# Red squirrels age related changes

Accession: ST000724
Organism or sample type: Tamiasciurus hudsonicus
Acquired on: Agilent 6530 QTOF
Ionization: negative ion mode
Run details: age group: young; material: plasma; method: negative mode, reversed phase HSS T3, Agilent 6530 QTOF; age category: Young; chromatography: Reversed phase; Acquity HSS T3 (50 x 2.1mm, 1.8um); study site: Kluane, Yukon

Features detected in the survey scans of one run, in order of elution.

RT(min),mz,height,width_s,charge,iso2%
5.57,187.007,7.8e3,5,1,-
5.58,480.145,5.8e3,6,1,9
5.63,191.025,1.8e3,7,-,-
5.64,341.087,1.8e3,5,-,-
5.64,199.059,8.8e3,6,1,-
5.64,606.231,7.9e3,5,1,7
5.64,121.029,1.8e3,13,-,-
5.65,246.992,7.4e3,7,1,-
5.65,59.015,5.3e3,6,-,-
5.65,431.156,4.5e3,5,1,-
5.65,159.066,2.0e3,7,-,-
5.66,467.133,5.0e3,5,1,39
5.66,189.030,3.3e3,6,-,-
5.67,477.162,2.3e3,5,1,-
5.68,197.023,1.8e3,13,-,-
5.73,336.072,3.5e3,8,1,-
5.75,160.842,7.6e3,23,1,-
5.75,367.065,2.9e3,8,1,-
5.75,257.819,2.7e3,48,-,-
5.75,228.044,1.8e3,8,-,-
5.76,260.054,4.6e3,6,-,-
5.77,164.836,2.5e3,22,-,-
5.80,151.040,9.4e3,6,1,-
5.85,318.059,2.1e3,8,-,-
5.85,279.002,2.0e3,6,-,-
5.85,194.047,1.9e3,5,-,-
5.86,327.109,1.7e3,7,-,-
5.90,121.029,3.7e3,5,-,-
5.90,233.007,2.8e3,5,-,-
5.91,222.977,1.7e3,6,-,-
5.94,188.092,3.3e3,8,-,-
5.96,173.081,2.6e3,8,-,-
5.96,181.048,2.1e3,13,-,-
5.96,179.054,1.7e3,40,-,-
5.98,189.112,3.2e3,10,-,-
6.00,197.023,1.9e3,19,-,-
6.03,444.224,1.9e3,6,1,-
6.04,417.205,7.7e3,5,1,34
6.04,427.234,4.6e3,5,1,-
6.09,170.082,5.0e3,6,1,-
6.12,197.036,2.0e3,6,-,-
6.15,164.928,1.7e3,111,-,-
6.20,457.154,2.7e3,7,1,-
6.20,197.029,1.7e3,4,-,-
6.21,205.839,2.1e3,58,-,-
6.24,230.996,2.1e3,8,-,-
6.26,189.112,1.9e3,7,-,-
6.27,211.018,5.1e3,5,1,-
6.28,784.147,1.7e3,3,-,-
6.29,199.059,2.9e3,8,-,-
6.30,450.179,2.5e3,5,1,41
6.30,189.030,1.8e3,7,-,-
6.33,417.205,4.4e3,5,1,-
6.33,427.234,3.1e3,5,1,-
6.33,784.151,1.8e3,12,1,-
6.36,201.023,2.7e3,6,-,-
6.41,299.077,4.4e3,11,-,-
6.42,135.045,2.9e3,5,-,-
6.43,231.077,5.6e3,6,1,-
6.45,239.091,1.9e3,5,-,-
6.47,158.081,2.0e3,7,-,-
6.48,158.116,4.5e3,5,-,-
6.49,397.106,4.4e3,6,1,38
6.49,429.117,2.5e3,5,-,-
6.54,189.030,2.4e3,8,-,-
6.55,199.058,4.0e3,7,-,-
6.59,317.076,3.9e3,6,1,-
6.59,283.046,2.0e3,5,1,-
6.60,190.050,3.3e3,7,-,-
6.60,307.047,2.1e3,7,-,-
6.60,164.835,2.1e3,10,-,-
6.62,320.027,3.1e3,7,-,-
6.63,289.921,2.5e3,6,-,-
6.65,223.014,5.5e3,6,-,-
6.65,290.929,1.8e3,6,-,-
6.65,233.043,1.1e4,6,1,-
6.65,353.100,3.9e3,5,1,-
6.65,295.013,1.8e3,6,-,-
6.66,59.015,4.1e3,6,-,-
6.66,225.012,2.2e3,6,-,-
6.71,241.075,3.9e3,11,-,-
6.74,283.133,6.0e3,5,-,-
6.74,381.111,5.8e3,6,1,29
6.74,413.122,4.4e3,5,1,7
6.74,403.097,2.1e3,7,-,-
6.74,239.143,1.9e3,6,-,-
6.76,307.175,2.3e3,4,-,-
6.80,351.070,2.2e3,7,-,-
6.81,480.190,9.5e3,4,1,32
6.81,241.115,4.4e3,7,1,-
6.82,444.213,2.4e3,4,1,-
6.86,273.091,4.1e3,7,-,-
6.89,192.066,2.1e3,5,-,-
6.89,197.023,2.0e3,41,-,-
6.90,401.165,1.7e3,7,1,-
6.97,179.052,1.7e3,20,-,-
7.03,163.039,6.8e3,6,1,-
7.04,197.023,2.0e3,60,-,-
7.08,192.066,1.8e3,7,-,-
7.09,182.082,1.8e3,6,-,-
